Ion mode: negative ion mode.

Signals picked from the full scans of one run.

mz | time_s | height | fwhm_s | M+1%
191.020 | 52 | 2.0e3 | 14 | -
289.937 | 52 | 1.4e3 | 17 | -
280.989 | 52 | 1.3e3 | 14 | -
220.959 | 69 | 5.3e3 | 37 | -
585.345 | 76 | 1.5e4 | 48 | 35
160.957 | 97 | 3.5e3 | 44 | -
418.905 | 121 | 1.3e3 | 190 | -
162.954 | 126 | 2.8e3 | 77 | -
865.301 | 126 | 2.2e3 | 205 | -
668.254 | 132 | 1.7e3 | 202 | -
710.265 | 132 | 1.2e3 | 203 | -
478.061 | 140 | 2.7e3 | 193 | -
439.875 | 149 | 1.3e3 | 163 | -
348.921 | 152 | 4.2e3 | 205 | -
661.406 | 152 | 2.0e3 | 196 | -
416.908 | 152 | 1.9e3 | 196 | -
546.049 | 152 | 1.2e3 | 187 | -
265.911 | 155 | 1.2e3 | 178 | -
1099.687 | 158 | 2.4e3 | 215 | 73
570.070 | 161 | 3.4e3 | 183 | -
162.954 | 161 | 2.9e3 | 37 | -
833.362 | 161 | 2.3e3 | 187 | -
219.966 | 161 | 1.9e3 | 196 | -
286.950 | 163 | 9.2e3 | 205 | -
207.060 | 163 | 4.1e3 | 198 | -
697.214 | 166 | 3.3e3 | 189 | -
174.956 | 166 | 2.1e3 | 120 | -
290.944 | 166 | 1.2e3 | 190 | -
417.094 | 169 | 2.0e3 | 196 | -
1042.649 | 169 | 1.3e3 | 209 | -
416.091 | 180 | 1.0e4 | 196 | -
350.918 | 180 | 2.7e3 | 205 | 16
501.028 | 183 | 1.7e3 | 176 | -
727.385 | 186 | 4.3e3 | 205 | -
162.954 | 186 | 2.9e3 | 99 | -
460.914 | 186 | 2.6e3 | 192 | -
1214.685 | 186 | 1.6e3 | 206 | -
384.080 | 186 | 1.4e3 | 163 | -
406.062 | 186 | 1.2e3 | 196 | -
1135.664 | 191 | 1.7e3 | 209 | 78
221.963 | 191 | 1.2e3 | 205 | -
330.894 | 191 | 1.2e3 | 123 | -
1147.699 | 194 | 7.5e3 | 214 | 26
160.957 | 194 | 4.3e3 | 157 | -
484.078 | 194 | 2.7e3 | 196 | -
356.935 | 194 | 2.3e3 | 199 | -
649.368 | 194 | 1.9e3 | 203 | -
1041.645 | 194 | 1.9e3 | 213 | -
373.885 | 194 | 1.7e3 | 163 | -
444.091 | 197 | 1.8e3 | 181 | -
1321.659 | 197 | 1.2e3 | 115 | -
592.052 | 206 | 2.0e3 | 183 | -
329.699 | 212 | 1.2e3 | 202 | -
394.109 | 215 | 8.0e3 | 192 | 18
835.359 | 215 | 1.5e3 | 190 | -
590.055 | 218 | 3.0e3 | 188 | 29
877.336 | 224 | 3.7e3 | 203 | -
462.912 | 226 | 3.3e3 | 190 | -
569.077 | 226 | 1.5e3 | 160 | -
350.099 | 229 | 1.4e3 | 183 | -
174.052 | 232 | 1.3e3 | 193 | -
568.074 | 235 | 4.8e3 | 183 | -
1049.296 | 235 | 1.8e3 | 180 | -
304.113 | 235 | 1.8e3 | 202 | -
380.129 | 238 | 2.9e3 | 198 | -
376.882 | 238 | 1.9e3 | 132 | -
698.217 | 244 | 1.2e3 | 181 | -
222.956 | 246 | 2.6e3 | 210 | -
1213.681 | 246 | 2.2e3 | 206 | -
354.937 | 249 | 3.3e3 | 202 | -
456.031 | 249 | 1.5e3 | 92 | 22
442.927 | 249 | 1.4e3 | 129 | -
570.016 | 249 | 1.3e3 | 114 | -
288.947 | 258 | 6.1e3 | 202 | -
943.318 | 258 | 4.8e3 | 198 | 39
266.965 | 258 | 2.6e3 | 170 | -
282.900 | 258 | 1.9e3 | 157 | -
728.275 | 258 | 1.6e3 | 205 | -
440.875 | 258 | 1.3e3 | 132 | -
437.667 | 258 | 1.3e3 | 203 | -
314.950 | 258 | 1.2e3 | 157 | -
264.968 | 261 | 4.1e3 | 171 | -
440.930 | 261 | 3.1e3 | 163 | 18
502.028 | 261 | 2.6e3 | 157 | -
328.887 | 261 | 1.8e3 | 148 | -
464.909 | 261 | 1.6e3 | 187 | -
441.873 | 261 | 1.3e3 | 146 | -
220.959 | 263 | 1.3e4 | 205 | -
371.888 | 263 | 2.0e3 | 160 | -
322.124 | 263 | 1.4e3 | 92 | -
374.884 | 269 | 3.7e3 | 132 | -
372.887 | 269 | 2.8e3 | 149 | -
438.932 | 269 | 2.1e3 | 150 | 18
326.890 | 269 | 2.0e3 | 160 | -
442.872 | 269 | 1.6e3 | 132 | -
1051.294 | 269 | 1.3e3 | 183 | -
198.923 | 269 | 1.2e3 | 135 | -
284.897 | 269 | 1.2e3 | 135 | -
504.025 | 272 | 1.6e3 | 154 | -
340.947 | 279 | 1.5e4 | 15 | -
462.084 | 279 | 1.2e4 | 12 | -
322.942 | 279 | 8.6e3 | 15 | -
226.966 | 279 | 5.6e3 | 11 | -
454.928 | 281 | 1.6e4 | 12 | -
690.046 | 281 | 1.0e4 | 13 | -
541.914 | 281 | 8.7e3 | 7 | -
542.910 | 281 | 8.6e3 | 7 | -
449.922 | 281 | 8.0e3 | 22 | -
572.873 | 281 | 5.9e3 | 10 | -
654.895 | 282 | 1.8e4 | 18 | 55
682.890 | 282 | 1.8e4 | 12 | 63
540.912 | 282 | 1.3e4 | 22 | -
450.918 | 282 | 1.2e4 | 11 | -
792.867 | 282 | 9.2e3 | 13 | -
564.898 | 282 | 8.5e3 | 22 | -
648.887 | 282 | 8.4e3 | 22 | 55
763.873 | 282 | 8.4e3 | 17 | -
770.874 | 282 | 7.4e3 | 20 | -
504.899 | 282 | 5.5e3 | 22 | -
544.860 | 282 | 5.1e3 | 20 | -
246.960 | 282 | 4.7e3 | 12 | -
541.866 | 282 | 4.3e3 | 9 | -
428.882 | 282 | 4.2e3 | 11 | -
426.920 | 283 | 8.6e3 | 14 | -
791.868 | 283 | 8.4e3 | 18 | -
570.906 | 283 | 7.9e3 | 20 | -
426.884 | 283 | 7.1e3 | 8 | -
771.877 | 283 | 7.0e3 | 9 | -
456.925 | 283 | 6.9e3 | 24 | -
264.928 | 283 | 5.6e3 | 17 | -
376.911 | 283 | 5.3e3 | 12 | -
568.909 | 285 | 1.3e4 | 22 | -
262.930 | 285 | 1.1e4 | 18 | -
569.910 | 285 | 9.5e3 | 22 | -
755.831 | 286 | 1.2e4 | 15 | -
754.829 | 286 | 9.6e3 | 15 | -
888.359 | 286 | 9.4e3 | 10 | -
768.877 | 286 | 8.6e3 | 17 | -
628.850 | 286 | 7.5e3 | 22 | -
490.892 | 286 | 7.4e3 | 18 | -
649.897 | 286 | 5.6e3 | 13 | 96
276.961 | 286 | 4.2e3 | 14 | -
959.346 | 287 | 1.7e4 | 10 | -
756.828 | 287 | 1.6e4 | 17 | 75
930.850 | 287 | 1.6e4 | 13 | -
815.871 | 287 | 1.6e4 | 14 | -
760.875 | 287 | 1.3e4 | 11 | -
772.876 | 287 | 1.1e4 | 11 | 91
847.363 | 287 | 1.1e4 | 9 | -
806.871 | 287 | 9.4e3 | 8 | 65
769.877 | 287 | 9.3e3 | 15 | -
875.858 | 287 | 9.1e3 | 13 | -
790.372 | 287 | 9.1e3 | 10 | -
944.849 | 287 | 8.8e3 | 9 | 88
307.452 | 287 | 8.5e3 | 14 | -
1001.840 | 287 | 8.0e3 | 10 | 99
602.404 | 287 | 7.4e3 | 9 | -
685.888 | 287 | 7.2e3 | 10 | -
797.872 | 287 | 7.2e3 | 15 | -
358.945 | 287 | 6.9e3 | 17 | -
796.871 | 287 | 6.6e3 | 18 | -
937.346 | 287 | 6.3e3 | 6 | -
785.875 | 287 | 6.3e3 | 10 | -
615.403 | 288 | 1.7e4 | 11 | -
1187.808 | 288 | 1.7e4 | 8 | 75
773.876 | 288 | 1.7e4 | 8 | 70
932.849 | 288 | 1.4e4 | 13 | 74
1015.339 | 288 | 1.4e4 | 8 | 133
475.923 | 288 | 1.3e4 | 18 | -
646.891 | 288 | 1.1e4 | 20 | -
762.871 | 288 | 1.1e4 | 18 | -
1046.831 | 288 | 1.1e4 | 10 | -
764.873 | 288 | 1.0e4 | 10 | -
659.894 | 288 | 1.0e4 | 13 | -
276.954 | 288 | 1.0e4 | 14 | -
1072.332 | 288 | 1.0e4 | 9 | -
647.892 | 288 | 9.7e3 | 10 | -
128.981 | 288 | 9.1e3 | 11 | -
1045.829 | 288 | 9.0e3 | 9 | -
1049.827 | 288 | 8.5e3 | 10 | -
905.854 | 288 | 8.3e3 | 14 | -
160.976 | 288 | 4.8e3 | 17 | -
655.846 | 288 | 4.3e3 | 18 | -
314.901 | 288 | 4.0e3 | 13 | -
819.867 | 290 | 1.8e4 | 13 | 57
1075.827 | 290 | 1.7e4 | 9 | 72
843.366 | 290 | 1.5e4 | 10 | -
1131.820 | 290 | 1.3e4 | 8 | 80
761.874 | 290 | 1.2e4 | 15 | -
675.391 | 290 | 1.1e4 | 9 | -
166.975 | 290 | 1.1e4 | 8 | -
1186.807 | 290 | 1.1e4 | 10 | -
1070.827 | 290 | 1.0e4 | 9 | -
889.357 | 290 | 1.0e4 | 8 | -
1130.319 | 290 | 1.0e4 | 8 | 97
830.868 | 290 | 9.2e3 | 9 | 112
935.846 | 290 | 9.1e3 | 13 | 70
870.811 | 290 | 8.8e3 | 13 | -
845.201 | 290 | 8.5e3 | 9 | -
716.386 | 290 | 7.7e3 | 9 | 74
